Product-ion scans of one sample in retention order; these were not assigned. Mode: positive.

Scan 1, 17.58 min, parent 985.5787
above 50% of base peak at m/z 985.5815.
below 10% at m/z 117.0926, 133.0865, 166.0920, 177.1130, 188.1033, 199.1279, 221.1414, 311.2618, 657.3502, 983.5638, 983.6723, 984.0126.

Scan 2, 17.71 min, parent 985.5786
above 50% of base peak at m/z 985.5808.
below 10% at m/z 117.0917, 124.0802, 133.0875, 155.0987, 175.1364, 177.1140, 199.1326, 221.1405, 232.1313, 243.1552, 276.1623, 313.2772, 657.3593, 983.5640, 983.6921, 984.0159.

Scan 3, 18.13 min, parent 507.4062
above 50% of base peak at m/z 339.2929.
10-50% at m/z 170.0593, 340.2960.
below 10% at m/z 90.0922, 244.0969, 490.3346, 507.4080.

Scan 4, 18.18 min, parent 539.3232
above 50% of base peak at m/z 539.3248.
10-50% at m/z 340.3243.
below 10% at m/z 123.1182, 283.2652, 341.3267, 366.3421.

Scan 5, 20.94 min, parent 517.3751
above 50% of base peak at m/z 517.3755.
10-50% at m/z 133.0868.
below 10% at m/z 102.0676, 117.0914, 124.0820, 144.0770, 146.0927, 155.1019, 177.1158.

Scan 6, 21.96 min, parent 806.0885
above 50% of base peak at m/z 806.0928.
10-50% at m/z 133.0874, 177.1142.
below 10% at m/z 102.0686, 111.1173, 115.0767, 117.0923, 124.0821, 144.0782, 146.0966, 155.1006, 166.0920, 175.1349, 188.1058, 199.1284, 210.1181, 221.1418, 232.1324, 233.1768, 276.1573, 621.4217, 795.5453, 803.5614, 803.9101, 804.1381, 804.2294, 804.3329, 804.5347.

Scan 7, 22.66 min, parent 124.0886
above 50% of base peak at m/z 124.0881.
10-50% at m/z 122.0979.
below 10% at m/z 107.0734.

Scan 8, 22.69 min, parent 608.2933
above 50% of base peak at m/z 608.2927.
10-50% at m/z 117.0923, 133.0869, 549.2780.
below 10% at m/z 102.0672, 115.0760, 118.0981, 124.0838, 144.0800, 146.0954, 155.1006, 166.0934, 175.1326, 177.1133, 199.1262, 210.1160, 221.1394, 232.1313, 233.1767, 548.2727, 550.2816.

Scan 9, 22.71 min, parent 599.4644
above 50% of base peak at m/z 117.0917, 133.0869, 177.1137.
10-50% at m/z 97.1022, 102.0680, 103.0791, 124.0839, 144.0771, 146.0957, 155.0999, 166.0938, 175.1338, 199.1259, 221.1382, 233.1774, 447.2978.

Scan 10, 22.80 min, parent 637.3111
above 50% of base peak at m/z 581.2491, 637.3114.
10-50% at m/z 117.0923, 133.0872, 177.1149, 525.1862, 582.2542.
below 10% at m/z 89.0592, 102.0693, 111.1188, 124.0811, 125.1333, 144.0776, 155.1014, 166.0935, 175.1326, 188.1055, 199.1259, 221.1407, 233.1768, 254.1407, 291.2184, 393.0902, 526.1855, 583.2572.

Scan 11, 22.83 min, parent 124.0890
above 50% of base peak at m/z 124.0883.
10-50% at m/z 122.0981.
below 10% at m/z 107.0745, 109.0669, 120.0801, 121.0873.

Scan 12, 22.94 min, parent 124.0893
above 50% of base peak at m/z 124.0887.
10-50% at m/z 122.0985.
below 10% at m/z 106.0658, 121.0894.

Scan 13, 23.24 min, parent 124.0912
above 50% of base peak at m/z 124.0884.
10-50% at m/z 122.0966.

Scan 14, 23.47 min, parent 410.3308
above 50% of base peak at m/z 130.0511.
10-50% at m/z 142.0500, 410.3342.
below 10% at m/z 131.0559.

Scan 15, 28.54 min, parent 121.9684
above 50% of base peak at m/z 106.0647, 107.0729, 120.0819.

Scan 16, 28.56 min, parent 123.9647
above 50% of base peak at m/z 122.0976.
10-50% at m/z 121.0897.
below 10% at m/z 106.0674, 107.0744, 120.0851.

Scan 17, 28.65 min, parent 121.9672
above 50% of base peak at m/z 106.0662, 107.0734, 120.0821.

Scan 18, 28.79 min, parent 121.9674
above 50% of base peak at m/z 106.0664, 107.0738.
10-50% at m/z 108.0775, 120.0816.
below 10% at m/z 94.0682.

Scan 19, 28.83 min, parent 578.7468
above 50% of base peak at m/z 578.7474.
below 10% at m/z 158.9684, 226.9527, 569.4451.

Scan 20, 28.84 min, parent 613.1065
above 50% of base peak at m/z 613.1051.
below 10% at m/z 611.4142.

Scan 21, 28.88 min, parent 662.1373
above 50% of base peak at m/z 662.1369.
below 10% at m/z 158.9663, 326.8804, 644.4442, 644.6901, 644.9423, 645.1976, 647.9362, 649.4358, 652.4313, 659.7053, 659.9515, 660.1966, 660.2745, 660.4359, 660.5695.

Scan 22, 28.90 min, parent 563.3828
above 50% of base peak at m/z 158.9648, 226.9539.
10-50% at m/z 90.9775, 561.3739, 561.3976, 563.3832.

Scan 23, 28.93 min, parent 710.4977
above 50% of base peak at m/z 710.5000.
below 10% at m/z 669.9589, 670.2116, 678.4533, 678.6549, 678.8548, 681.2786, 681.4550, 691.9727, 692.2212, 692.4753, 692.7236, 692.9743, 695.4755, 695.7250, 695.8621, 695.9753, 696.0629, 696.2585, 696.4662, 698.2910, 698.6299, 698.7917, 698.8638, 699.0665, 699.2693, 708.2783, 708.4691.

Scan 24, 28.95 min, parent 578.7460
above 50% of base peak at m/z 578.7466.
below 10% at m/z 158.9655.

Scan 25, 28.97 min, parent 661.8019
above 50% of base peak at m/z 661.8037.
below 10% at m/z 158.9650, 644.4394, 644.6910, 644.9405, 645.1917, 645.4460, 646.0348, 646.2297, 646.4343, 646.6366, 649.0362, 649.2341, 649.4303, 649.6345, 649.7691, 650.0898, 651.9305, 652.0946, 652.2648, 659.2025, 659.4522, 659.6036, 659.7056, 659.7675, 659.9502, 660.1185, 660.2062.

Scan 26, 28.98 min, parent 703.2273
above 50% of base peak at m/z 703.2292.
10-50% at m/z 701.4684, 701.6686.
below 10% at m/z 669.4478, 669.6484, 669.8461, 675.4534, 684.4680, 684.7210, 684.9738, 685.2219, 685.4689, 687.4579, 687.6596, 687.8563, 689.8605, 690.0632, 690.2610, 690.4638, 690.6608, 690.9531, 691.1189, 691.2874, 691.4552, 692.6617, 692.8621, 693.0660, 701.1497.

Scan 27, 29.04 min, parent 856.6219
above 50% of base peak at m/z 856.6266.
below 10% at m/z 805.7964, 806.0469, 812.8000, 820.3015, 820.5519, 820.8065, 823.5604, 823.8051, 824.0620, 824.3074, 836.9187, 837.2534, 837.5871, 838.0704, 838.3192, 838.5690, 838.8237, 839.0703, 839.3195, 842.0670, 842.1627, 842.3184, 842.5652, 842.8194.

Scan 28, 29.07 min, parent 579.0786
above 50% of base peak at m/z 578.7469, 579.0815, 579.4158.
below 10% at m/z 578.5869, 578.6537, 578.8956, 578.9918.

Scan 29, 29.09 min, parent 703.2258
above 50% of base peak at m/z 703.2296.
10-50% at m/z 701.4702, 701.6687.
below 10% at m/z 226.9539, 362.9312, 675.2514, 675.4515, 678.4530, 681.4656, 684.4695, 684.7197, 684.9678, 685.2188, 685.4659, 687.4565, 687.6597, 687.8582, 689.8595, 690.0613, 690.2610, 690.4606, 690.6598, 690.9550, 691.1197, 691.2877, 691.4553, 692.8646, 693.0657.

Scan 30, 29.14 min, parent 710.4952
above 50% of base peak at m/z 710.4989.
10-50% at m/z 692.2227, 692.4725.
below 10% at m/z 117.0921, 133.0874, 144.0789, 166.0929, 177.1140, 563.3834, 621.4259, 679.4655, 691.9704, 692.7227, 692.9750, 695.4731, 695.7267, 695.8588, 695.9746, 696.0640, 696.2639, 696.4648, 698.2991, 698.4609, 698.6611, 698.8616, 699.0630, 708.2779, 708.4666.

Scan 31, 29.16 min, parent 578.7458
above 50% of base peak at m/z 578.7468.
below 10% at m/z 117.0932, 354.2602, 383.2789, 389.2538, 447.2981, 511.3922, 569.4448, 570.4470.

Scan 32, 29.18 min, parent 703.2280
above 50% of base peak at m/z 703.2283.
10-50% at m/z 701.4734, 701.6684.
below 10% at m/z 117.0920, 133.0872, 144.0777, 166.0913, 177.1133, 188.1048, 221.1398, 226.9538, 621.4232, 679.4634, 684.7146, 684.9725, 685.2157, 687.4564, 687.6571, 690.0604, 690.2583, 690.4575, 690.6557, 691.1185, 691.4625, 701.1496.

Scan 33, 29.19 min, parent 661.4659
above 50% of base peak at m/z 661.4684.
10-50% at m/z 659.4495.
below 10% at m/z 117.0929, 133.0873, 166.0920, 177.1140, 563.3791, 621.4279, 644.4386, 644.6937, 644.9390, 645.1875, 646.2335, 649.4355, 659.2048, 659.2582, 659.5980, 659.7035, 659.7650, 659.9480.

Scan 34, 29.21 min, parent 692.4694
above 50% of base peak at m/z 692.4730.
below 10% at m/z 117.0925, 133.0874, 144.0779, 166.0921, 177.1144, 188.1057, 210.1194, 232.1328, 621.4202, 678.2469, 678.4516, 678.6486, 678.8514, 679.0521, 679.4600, 680.4726, 681.2551, 681.4551, 681.6483, 690.2618, 690.4586, 690.6591, 690.8546, 690.9540.

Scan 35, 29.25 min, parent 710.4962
above 50% of base peak at m/z 710.4980.
below 10% at m/z 97.1020, 111.1180, 117.0918, 133.0876, 144.0781, 166.0925, 177.1140, 188.1048, 210.1172, 621.4230, 679.4654, 691.9713, 692.2184, 692.4710, 692.7228, 695.4764, 695.7249, 695.9742, 696.0616, 696.2587, 696.4653, 698.8608, 699.0581, 708.2736, 708.4639, 708.6296.

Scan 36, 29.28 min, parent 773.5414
above 50% of base peak at m/z 773.5370.
below 10% at m/z 97.1024, 117.0925, 133.0868, 144.0777, 166.0914, 175.1347, 177.1137, 188.1052, 210.1176, 221.1412, 232.1303, 233.1783, 621.4241, 679.4651, 737.5033, 754.5090, 754.7541, 755.0066, 758.2662, 760.3017, 760.5019, 760.7045, 760.9061, 771.5104, 771.7137, 771.9031, 772.0154.

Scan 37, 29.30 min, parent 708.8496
above 50% of base peak at m/z 706.9814, 707.2287.
10-50% at m/z 117.0925, 133.0873, 166.0925, 175.1353, 177.1137, 188.1052, 621.4223, 679.4659, 691.9725, 692.2261, 692.4720, 692.7216, 706.4857, 706.7319.
below 10% at m/z 111.1179, 144.0791, 210.1185, 221.1408, 254.1459, 505.3404, 563.3776, 696.0610, 696.2554, 696.4657, 708.8594.

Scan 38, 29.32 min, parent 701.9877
above 50% of base peak at m/z 117.0919, 133.0873, 177.1144, 700.4787.
10-50% at m/z 111.1181, 124.0825, 144.0790, 166.0923, 175.1346, 188.1056, 210.1185, 221.1397, 232.1314, 233.1774, 254.1458, 409.2677, 563.3807, 621.4266, 679.4669, 684.9730, 687.0571, 687.2562, 687.4581, 690.2568, 699.7191, 699.9712, 700.2202.

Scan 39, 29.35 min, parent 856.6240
above 50% of base peak at m/z 856.6262.
below 10% at m/z 111.1179, 117.0922, 133.0878, 166.0911, 175.1341, 177.1127, 188.1043, 210.1190, 221.1384, 233.1783, 563.3835, 621.4215, 679.4694, 737.5140, 813.5430, 838.3104, 838.5576, 838.8097, 839.0682, 842.3116, 842.3409, 853.5882, 854.5894.

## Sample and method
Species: Nostoc calcicola
Acquired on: impact
Fraction: BB2
Title: Fractionation of strain 142 and 5
Repository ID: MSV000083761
